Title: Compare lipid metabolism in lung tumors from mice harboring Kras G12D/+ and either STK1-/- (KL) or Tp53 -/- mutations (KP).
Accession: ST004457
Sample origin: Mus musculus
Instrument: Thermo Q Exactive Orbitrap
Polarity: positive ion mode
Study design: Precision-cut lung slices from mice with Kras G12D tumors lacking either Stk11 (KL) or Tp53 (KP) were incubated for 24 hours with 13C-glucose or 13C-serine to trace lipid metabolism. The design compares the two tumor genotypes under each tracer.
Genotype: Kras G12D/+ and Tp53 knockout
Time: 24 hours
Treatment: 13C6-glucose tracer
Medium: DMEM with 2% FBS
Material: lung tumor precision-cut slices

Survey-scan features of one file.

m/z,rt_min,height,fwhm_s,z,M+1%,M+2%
712.587,13.58,7.0e5,10,-,-,-
624.611,13.58,6.8e5,6,-,-,-
842.746,13.58,6.5e5,5,-,-,-
606.599,13.58,5.6e5,5,-,-,-
830.708,13.59,4.1e6,5,1,51,16
642.579,13.59,1.5e6,6,1,53,27
1653.381,13.59,5.1e5,6,1,81,-
612.592,13.59,4.7e5,11,-,-,-
974.750,13.60,4.1e6,6,1,60,26
836.727,13.60,3.3e6,5,1,52,43
668.655,13.60,1.3e6,5,-,-,-
650.644,13.60,1.2e6,5,1,51,-
579.582,13.60,7.5e5,6,1,44,-
847.729,13.60,6.1e5,12,1,62,-
967.749,13.60,5.3e5,24,-,-,-
845.722,13.61,2.1e6,10,-,-,-
712.607,13.61,4.7e5,13,-,-,-
861.681,13.61,4.6e6,6,1,56,20
800.616,13.61,3.4e6,8,1,53,18
812.697,13.61,2.0e6,5,-,-,-
568.529,13.61,1.0e6,6,-,-,-
835.716,13.61,7.1e5,8,-,-,-
758.650,13.61,5.8e5,13,1,61,-
833.710,13.62,3.5e6,7,-,-,-
850.667,13.62,2.0e6,10,1,63,14
648.503,13.62,1.3e6,6,-,-,-
786.692,13.63,9.8e5,6,-,-,-
846.726,13.63,7.1e5,11,-,-,-
663.474,13.63,6.8e5,6,1,46,-
618.575,13.63,5.1e5,7,-,-,-
654.545,13.63,4.9e5,6,1,57,-
804.698,13.64,3.5e6,12,-,-,-
703.574,13.64,1.6e6,2,-,-,-
763.593,13.64,1.1e6,13,-,-,-
856.723,13.64,8.5e5,6,1,50,-
780.671,13.64,7.5e5,5,1,64,-
791.631,13.64,6.4e5,4,-,-,-
726.544,13.64,5.7e5,12,-,-,-
808.715,13.64,4.9e5,6,-,-,-
647.500,13.65,3.4e6,6,-,-,-
798.681,13.65,2.5e6,6,1,46,22
834.713,13.65,1.8e6,7,-,-,-
806.705,13.65,1.2e6,12,-,-,-
627.606,13.65,1.2e6,6,-,-,-
623.593,13.65,8.3e5,6,1,55,-
805.738,13.65,7.1e5,7,1,35,52
1266.127,13.65,6.0e5,5,-,-,-
759.636,13.65,5.1e5,7,-,-,-
620.521,13.66,2.6e6,6,1,32,12
728.639,13.66,9.8e5,11,1,67,-
799.718,13.66,7.2e5,7,-,-,-
1263.117,13.66,6.9e5,5,1,80,49
862.743,13.66,6.3e5,5,1,69,-
633.485,13.66,5.2e5,6,1,53,-
596.597,13.67,5.1e6,5,1,43,27
793.701,13.67,3.9e6,16,-,-,-
617.511,13.67,3.6e6,6,1,35,10
1292.219,13.67,3.4e6,5,1,99,58
832.240,13.67,3.1e6,5,1,68,54
595.529,13.67,1.8e6,6,1,49,14
598.539,13.67,1.5e6,7,1,40,-
652.633,13.67,1.0e6,6,-,-,-
625.600,13.67,9.8e5,6,1,61,-
634.622,13.67,9.2e5,5,-,-,-
592.569,13.67,9.2e5,6,1,46,77
827.671,13.67,8.9e5,8,-,-,-
590.563,13.67,8.2e5,5,1,59,-
848.614,13.67,8.0e5,8,1,69,-
801.723,13.67,7.4e5,4,-,-,-
803.731,13.67,6.2e5,8,1,65,-
797.711,13.67,6.0e5,8,-,-,-
773.652,13.67,5.2e5,6,-,-,-
660.659,13.67,4.7e5,5,-,-,-
1314.201,13.68,3.6e6,4,1,99,52
684.568,13.68,2.9e6,6,1,46,-
705.661,13.68,2.3e6,7,1,45,18
610.592,13.68,1.5e6,6,1,46,-
872.637,13.68,1.0e6,49,-,-,-
1267.131,13.68,5.5e5,5,-,-,-
649.558,13.68,5.2e5,7,-,-,-
656.646,13.68,4.9e5,4,-,-,-
658.652,13.68,4.6e5,5,-,-,-
665.581,13.68,3.5e6,7,1,44,26
588.556,13.68,5.8e5,6,1,60,-
826.667,13.69,1.7e6,10,-,-,-
633.618,13.69,9.5e5,5,-,-,-
890.663,13.69,9.4e5,7,1,50,-
845.673,13.70,3.8e6,10,-,-,-
535.508,13.70,1.9e6,9,1,41,-
553.519,13.70,1.8e6,9,-,-,-
859.725,13.70,1.3e6,7,1,59,18
853.656,13.70,4.9e5,7,1,59,-
874.630,13.71,1.1e6,6,1,61,22
640.624,13.72,1.6e6,6,1,42,14
571.549,13.72,7.0e5,8,-,-,-
873.640,13.72,6.6e5,45,-,-,-
824.616,13.73,4.6e6,6,1,50,-
846.676,13.73,2.1e6,10,1,72,-
825.734,13.74,1.3e6,8,-,-,-
827.740,13.74,1.2e6,8,1,62,83
807.704,13.74,7.3e5,6,-,-,-
1002.773,13.74,5.5e5,7,-,-,-
689.581,13.75,4.6e6,6,1,37,10
823.665,13.75,3.5e6,9,1,54,19
805.701,13.75,1.8e6,13,-,-,-
570.545,13.75,1.6e6,9,-,-,-
823.727,13.75,1.3e6,8,-,-,-
639.475,13.75,9.8e5,6,1,51,-
864.645,13.75,6.8e5,14,-,-,-
554.522,13.75,5.3e5,8,-,-,-
622.613,13.75,2.9e6,6,1,43,17
669.545,13.75,1.4e6,5,1,36,-
691.527,13.75,1.3e6,6,1,64,-
609.524,13.75,1.1e6,6,1,62,-
919.689,13.75,7.5e5,7,1,92,-
694.536,13.75,6.8e5,5,-,-,-
831.754,13.75,6.5e5,8,-,-,-
630.544,13.76,2.0e6,8,1,36,-
916.679,13.76,1.8e6,7,1,60,-
672.555,13.76,4.7e5,6,-,-,-
623.501,13.77,5.4e6,6,1,42,6
772.666,13.77,2.1e6,14,-,-,-
652.525,13.77,5.7e5,5,-,-,-
762.528,13.77,4.9e5,27,-,-,-
668.561,13.78,2.3e6,6,1,45,-
590.587,13.78,1.5e6,6,1,40,-
665.490,13.78,1.1e6,6,1,42,-
660.558,13.79,2.9e6,6,1,43,-
608.597,13.79,1.3e6,6,1,43,15
773.669,13.80,1.3e6,10,1,34,22
654.597,13.80,9.5e5,5,-,-,-
916.729,13.80,6.7e5,11,-,-,-
676.532,13.80,5.1e5,6,1,43,-
866.663,13.81,2.6e6,8,1,56,-
849.683,13.81,1.0e6,14,-,-,-
844.734,13.81,9.4e5,5,1,55,52
768.469,13.81,7.1e5,7,1,51,-
688.621,13.81,7.0e5,7,1,55,-
865.712,13.81,6.4e5,12,-,-,-
733.594,13.81,5.3e5,7,1,35,-
867.717,13.82,1.4e6,10,-,-,-
740.522,13.82,7.2e5,7,-,-,-
876.683,13.82,5.8e5,8,1,71,-
872.614,13.82,5.0e5,7,1,69,-
804.648,13.82,4.8e5,4,-,-,-
914.723,13.82,2.3e6,11,1,65,-
777.621,13.82,6.5e5,13,-,-,-
962.757,13.82,5.0e5,6,-,-,-
917.733,13.83,3.9e6,10,1,56,22
826.632,13.83,3.2e6,8,1,56,21
732.590,13.83,9.5e5,7,-,-,-
594.545,13.84,5.0e6,6,1,41,6
808.621,13.84,2.3e6,12,1,49,-
658.613,13.84,1.1e6,14,-,-,-
599.501,13.84,9.6e5,6,1,37,-
868.720,13.84,9.3e5,8,-,-,-
1028.789,13.84,7.2e5,6,1,58,-
864.707,13.85,8.0e5,14,-,-,-
683.501,13.86,1.1e6,5,1,40,-
672.629,13.87,5.5e6,8,1,50,17
654.618,13.87,3.1e6,8,1,48,16
895.689,13.87,2.7e6,8,1,64,34
772.274,13.87,2.5e6,6,1,65,44
648.555,13.87,1.6e6,6,1,39,-
670.537,13.87,1.3e6,6,1,43,-
767.766,13.87,8.4e5,12,1,46,-
712.587,13.87,6.1e5,6,1,44,-
771.780,13.87,4.6e5,10,-,-,-
764.757,13.88,5.4e5,12,-,-,-
674.571,13.88,5.3e5,6,-,-,-
694.610,13.88,1.1e6,8,1,44,19
752.716,13.88,8.7e5,11,-,-,-
740.640,13.89,8.9e5,20,1,51,-
761.746,13.89,8.0e5,12,1,66,-
769.773,13.89,6.2e5,11,1,59,-
656.561,13.89,5.1e5,14,-,-,-
743.686,13.90,4.7e6,10,1,48,24
740.676,13.90,2.6e6,12,1,48,27
753.720,13.90,1.6e6,10,1,53,97
757.733,13.90,1.2e6,9,1,48,68
749.706,13.90,1.2e6,11,1,75,-
943.748,13.90,1.1e6,12,1,66,30
765.760,13.90,1.0e6,10,1,61,-
747.700,13.90,9.7e5,10,1,69,-
659.616,13.90,5.2e5,13,-,-,-
896.637,13.90,5.1e5,40,-,-,-
670.577,13.91,2.7e6,6,1,49,11
585.524,13.91,2.4e6,6,1,44,9
751.713,13.91,1.6e6,9,-,-,-
565.519,13.91,1.2e6,5,1,36,-
763.753,13.91,1.1e6,9,-,-,-
568.529,13.91,8.5e5,5,1,36,-
806.717,13.91,8.0e5,5,1,50,33
653.550,13.91,7.8e5,7,1,45,-
600.556,13.91,7.3e5,6,1,54,-
624.555,13.91,7.2e5,5,1,40,-
940.739,13.91,6.7e5,14,1,69,39
774.637,13.91,6.6e5,9,1,53,-
675.531,13.91,5.7e5,6,-,-,-
662.511,13.91,4.7e5,6,-,-,-
